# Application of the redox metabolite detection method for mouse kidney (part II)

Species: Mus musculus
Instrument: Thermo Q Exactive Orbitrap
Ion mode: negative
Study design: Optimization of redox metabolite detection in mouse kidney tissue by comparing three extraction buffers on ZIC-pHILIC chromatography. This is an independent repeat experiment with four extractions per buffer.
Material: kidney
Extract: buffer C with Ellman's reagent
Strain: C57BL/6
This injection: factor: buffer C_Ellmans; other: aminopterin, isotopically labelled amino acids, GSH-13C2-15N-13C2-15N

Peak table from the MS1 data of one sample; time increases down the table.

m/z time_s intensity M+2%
261.990 282 1.8e5 -
143.999 282 1.6e5 -
258.024 282 1.5e5 -
154.985 283 9.5e5 -
217.020 283 9.4e5 -
196.040 283 8.6e5 -
269.039 283 7.8e5 -
93.035 283 3.0e5 -
561.990 283 2.7e5 -
192.030 283 2.4e5 -
290.013 283 2.0e5 -
245.982 283 1.6e5 -
115.076 284 9.5e5 -
728.000 284 5.9e5 -
96.977 284 4.6e5 -
761.971 284 4.2e5 -
253.217 284 3.9e5 -
98.490 284 2.8e5 -
282.252 284 2.5e5 -
410.150 284 2.4e5 -
211.010 284 2.2e5 -
265.147 284 1.7e5 -
168.008 284 1.7e5 -
233.986 284 1.6e5 -
297.883 284 1.4e5 -
300.038 286 5.3e5 -
112.052 286 5.2e5 -
228.024 286 2.8e5 -
88.004 286 2.0e5 -
122.001 286 1.8e5 -
226.009 286 1.8e5 -
395.015 286 1.5e5 -
250.144 286 1.5e5 -
295.885 286 1.4e5 -
379.978 287 2.1e5 -
236.024 287 2.0e5 -
269.248 287 1.8e5 -
287.923 287 1.1e5 -
395.058 287 1.1e5 -
380.986 289 6.2e5 -
255.044 289 6.0e5 -
225.034 289 5.7e5 -
311.169 289 4.8e5 -
168.082 289 3.1e5 -
319.013 289 3.1e5 -
181.495 289 3.1e5 -
181.051 289 2.8e5 -
197.983 289 2.7e5 -
258.004 289 2.6e5 -
277.995 289 2.5e5 -
728.996 289 2.3e5 -
123.986 289 2.3e5 -
75.009 289 2.1e5 -
196.984 289 2.0e5 -
309.034 289 2.0e5 -
813.926 289 1.9e5 -
147.045 289 1.8e5 -
235.170 289 1.7e5 -
297.152 289 1.6e5 -
418.942 289 1.5e5 -
277.019 289 1.5e5 -
214.987 289 1.3e5 -
138.002 290 6.4e5 -
395.008 290 3.2e5 -
301.030 290 2.4e5 -
84.009 290 2.4e5 -
553.004 290 2.1e5 -
460.901 290 1.9e5 -
295.885 290 1.8e5 -
309.985 290 1.6e5 -
144.975 290 1.6e5 -
269.066 290 1.4e5 -
228.024 291 7.9e4 -
384.975 292 3.8e5 -
394.923 292 3.1e5 -
607.063 292 2.9e5 -
425.989 292 2.8e5 -
281.018 292 2.1e5 -
382.965 292 1.9e5 -
531.943 292 1.6e5 -
146.046 293 2.1e5 -
183.988 293 1.7e5 -
205.160 293 1.7e5 -
201.002 293 1.6e5 -
293.176 295 4.7e5 -
123.015 295 2.9e5 -
228.951 295 2.4e5 -
213.982 295 1.9e5 -
137.036 295 1.4e5 -
235.121 295 1.1e5 -
394.757 295 1.1e5 -
261.990 295 1.0e5 -
608.066 295 7.5e4 -
254.698 296 5.0e5 -
780.952 296 2.8e5 -
158.046 296 2.6e5 -
112.017 296 2.1e5 -
378.971 296 2.0e5 -
154.963 296 1.9e5 -
198.986 296 1.7e5 -
272.999 296 1.6e5 -
258.091 296 1.6e5 -
123.902 296 1.5e5 -
284.267 296 1.2e5 -
395.174 296 1.1e5 -
110.025 296 1.1e5 -
257.871 296 8.4e4 -
257.970 298 5.7e5 -
105.019 298 1.6e5 -
98.025 298 1.5e5 -
262.153 298 1.2e5 -
297.047 298 1.2e5 -
337.012 298 9.4e4 -
174.099 299 8.8e5 -
395.000 299 4.9e5 -
182.995 299 2.2e5 -
174.002 299 1.7e5 -
308.990 299 1.1e5 -
266.048 299 9.3e4 -
372.956 299 8.9e4 -
165.075 301 8.6e5 -
244.973 301 3.9e5 -
487.132 301 3.4e5 -
217.987 301 1.5e5 -
214.987 301 1.2e5 -
587.995 301 1.1e5 -
326.188 301 9.6e4 -
481.972 301 9.4e4 -
456.940 301 8.2e4 -
297.019 301 7.6e4 -
394.931 302 4.3e5 -
257.963 302 2.8e5 -
129.056 302 2.3e5 -
264.160 302 1.9e5 -
279.039 302 1.7e5 -
112.986 302 1.5e5 -
228.205 302 1.3e5 -
158.127 302 1.2e5 -
333.094 302 9.5e4 -
585.980 302 9.0e4 -
328.045 302 8.9e4 -
239.060 302 7.6e4 -
262.153 302 7.3e4 -
121.029 303 6.6e5 -
116.960 303 3.4e5 -
336.020 303 2.3e5 -
395.008 303 2.2e5 -
171.103 303 2.1e5 -
104.043 303 1.9e5 -
89.020 303 1.6e5 -
168.012 303 1.5e5 -
116.035 303 1.4e5 -
344.036 303 1.3e5 -
153.989 303 1.3e5 -
395.053 303 1.2e5 -
625.952 303 8.7e4 -
241.217 305 3.2e5 -
227.071 305 1.5e5 -
294.179 305 1.2e5 -
96.985 305 1.1e5 -
100.040 306 2.0e5 -
379.101 306 1.6e5 -
257.963 306 1.4e5 -
275.002 306 1.1e5 -
206.086 306 9.5e4 -
306.967 306 8.3e4 -
276.010 306 7.5e4 -
182.964 308 8.9e5 -
89.021 308 8.7e5 -
98.490 308 1.9e5 -
89.047 308 1.7e5 -
245.078 308 1.7e5 -
191.046 308 1.5e5 -
306.973 308 1.1e5 -
239.060 308 1.0e5 -
250.144 308 9.4e4 -
199.038 309 6.7e5 -
101.061 309 3.7e5 -
394.931 309 3.4e5 -
123.015 309 3.2e5 -
213.982 309 2.2e5 -
794.941 309 2.0e5 -
114.936 309 1.9e5 -
137.036 309 1.9e5 -
154.087 309 1.8e5 -
129.056 309 1.7e5 -
137.941 309 1.6e5 -
208.029 309 1.6e5 -
324.094 309 1.5e5 -
336.073 309 1.4e5 -
297.047 309 1.4e5 -
155.108 309 1.2e5 -
261.996 309 1.1e5 -
263.041 309 1.1e5 -
110.025 309 1.1e5 -
183.988 309 1.1e5 -
160.950 309 9.2e4 -
343.968 311 1.6e5 -
153.992 312 5.6e5 -
224.083 312 1.4e5 -
157.087 312 1.3e5 -
309.984 312 1.2e5 -
395.993 312 8.5e4 -
582.018 312 8.4e4 -
261.150 314 4.6e5 -
128.997 314 2.6e5 -
418.942 314 2.0e5 -
90.030 314 1.5e5 -
297.153 314 1.4e5 -
130.023 314 1.3e5 -
217.987 314 1.2e5 -
344.036 314 1.1e5 -
225.997 314 9.8e4 -
246.018 314 8.8e4 -
273.073 314 7.4e4 -
695.011 314 7.2e4 -
136.028 315 4.9e5 -
87.009 315 3.9e5 -
146.046 315 3.8e5 -
257.970 315 2.9e5 -
89.002 315 2.3e5 -
203.104 315 1.8e5 -
574.968 315 1.6e5 -
315.034 315 1.6e5 -
89.047 315 1.6e5 -
834.905 315 1.5e5 -
175.018 315 1.3e5 -
133.087 315 1.2e5 -
228.007 315 1.1e5 -
189.004 315 1.1e5 -
590.942 315 1.0e5 -
361.075 315 9.8e4 -
277.995 315 7.9e4 -
293.052 317 4.5e5 -
166.054 317 4.1e5 -
584.978 317 4.0e5 -
71.014 317 4.0e5 -
86.000 317 1.5e5 -
258.000 317 1.4e5 -
144.030 317 1.1e5 -
108.004 317 1.1e5 -
309.026 317 1.0e5 -
253.119 317 1.0e5 -
308.990 317 8.4e4 -
396.934 317 7.7e4 -
262.977 317 7.6e4 -
269.039 317 7.2e4 -
172.987 318 2.9e5 -
235.082 318 2.5e5 -
197.006 318 2.1e5 -
159.985 318 1.5e5 -
98.025 318 1.2e5 -
255.032 318 9.6e4 -
131.035 318 8.4e4 -
129.056 319 2.3e5 -
135.037 319 2.2e5 -
245.030 319 1.8e5 -
219.014 319 1.5e5 -
595.010 319 1.3e5 -
251.004 319 1.3e5 -
72.993 319 1.0e5 -
199.991 319 9.7e4 -
381.990 319 8.7e4 -
90.031 321 1.9e5 -
89.047 321 1.7e5 -
251.104 321 1.4e5 -
244.051 321 1.2e5 -
110.025 321 1.0e5 -
116.935 321 9.4e4 -
261.996 321 9.3e4 -
553.004 321 8.6e4 -
584.018 321 8.2e4 -
395.055 321 7.5e4 -
263.041 322 8.6e4 -
360.050 322 8.6e4 -
241.144 322 7.4e4 -
245.047 324 4.9e5 -
586.993 324 3.1e5 -
372.957 324 1.6e5 -
158.127 324 1.2e5 -
344.036 324 1.1e5 -
244.973 324 9.8e4 -
585.981 324 8.0e4 -
133.087 324 7.2e4 -
259.046 324 7.1e4 -
360.072 325 5.0e5 -
123.902 325 1.3e5 -
89.034 325 1.2e5 -
231.014 325 8.5e4 -
284.268 325 8.5e4 -
308.990 325 8.2e4 -
103.015 327 4.6e5 -
117.056 327 1.4e5 -
171.988 327 1.3e5 -
337.013 327 1.2e5 -
288.986 327 1.1e5 -
349.081 327 8.6e4 -
583.015 328 3.4e5 -
161.045 328 2.8e5 -
217.035 328 2.2e5 -
227.072 328 1.1e5 -
387.077 328 9.0e4 -
108.004 328 9.0e4 -
99.008 330 1.5e5 -
399.236 330 1.4e5 -
98.025 330 1.3e5 -
135.986 330 1.2e5 -
763.565 330 1.2e5 -
119.035 330 9.8e4 -
275.041 330 7.8e4 -
576.917 330 7.2e4 -
239.060 330 7.1e4 -
472.942 331 1.5e5 -
814.921 331 9.9e4 -
118.041 331 8.6e4 -
234.158 331 7.3e4 -
89.019 333 1.6e5 -
222.982 333 1.3e5 -
215.054 333 1.0e5 -
89.015 333 1.0e5 -
277.944 333 9.1e4 -
283.104 333 7.1e4 -
89.021 334 6.2e5 -
161.046 334 3.4e5 -
291.089 334 2.4e5 -
257.089 334 2.3e5 -
204.088 334 1.7e5 -
297.883 334 1.4e5 -
490.953 334 1.4e5 -
89.047 334 1.1e5 -
224.083 334 9.7e4 -
203.995 334 9.0e4 -
149.995 334 8.6e4 -
459.906 334 7.3e4 -
131.035 334 7.2e4 -
240.012 334 7.1e4 -
195.076 336 1.8e5 -
456.940 336 1.7e5 -
122.968 336 1.4e5 -
760.968 336 1.2e5 -
257.992 336 1.2e5 -
202.108 336 9.4e4 -
759.973 336 9.1e4 -
178.018 336 7.4e4 -
113.024 337 2.0e5 -
287.923 337 1.1e5 -
393.086 337 9.6e4 -
245.114 337 8.5e4 -
522.911 337 8.1e4 -
157.051 337 7.4e4 -
262.153 337 7.1e4 -
782.950 339 1.4e5 -
239.140 339 1.2e5 -
200.174 339 1.1e5 -
117.056 339 1.1e5 -
117.997 339 9.7e4 -
172.024 339 9.6e4 -
199.000 339 8.8e4 -
199.991 339 8.0e4 -
295.885 340 1.3e5 -
306.058 340 1.1e5 -
145.051 340 8.0e4 -
170.028 340 7.8e4 -
110.025 340 7.7e4 -
203.033 340 7.5e4 -
172.958 342 3.2e5 -
115.040 342 2.9e5 -
221.012 342 2.5e5 -
143.071 342 1.6e5 -
289.037 342 1.6e5 -
229.083 342 1.4e5 -
224.011 342 1.3e5 -
253.038 342 9.1e4 -
239.060 342 8.2e4 -
185.082 342 7.7e4 -
129.092 343 2.9e5 -
763.566 344 7.1e4 -
265.025 346 3.7e5 -
350.993 346 1.2e5 -
351.959 346 1.0e5 -
114.020 346 9.4e4 -
135.045 346 8.4e4 -
152.002 347 1.3e5 -
193.008 347 1.1e5 -
206.067 347 9.5e4 -
154.963 347 7.4e4 -
330.069 349 1.8e5 -
329.048 349 1.0e5 -
146.025 349 7.3e4 -
685.031 350 1.2e5 -
202.109 350 9.2e4 -
236.005 352 3.2e5 -
144.111 352 1.4e5 -
112.986 352 1.3e5 -
470.190 352 1.3e5 -
598.081 352 1.3e5 -
177.041 352 1.2e5 -
269.125 352 1.1e5 -
184.098 352 9.7e4 -
199.991 352 7.6e4 -
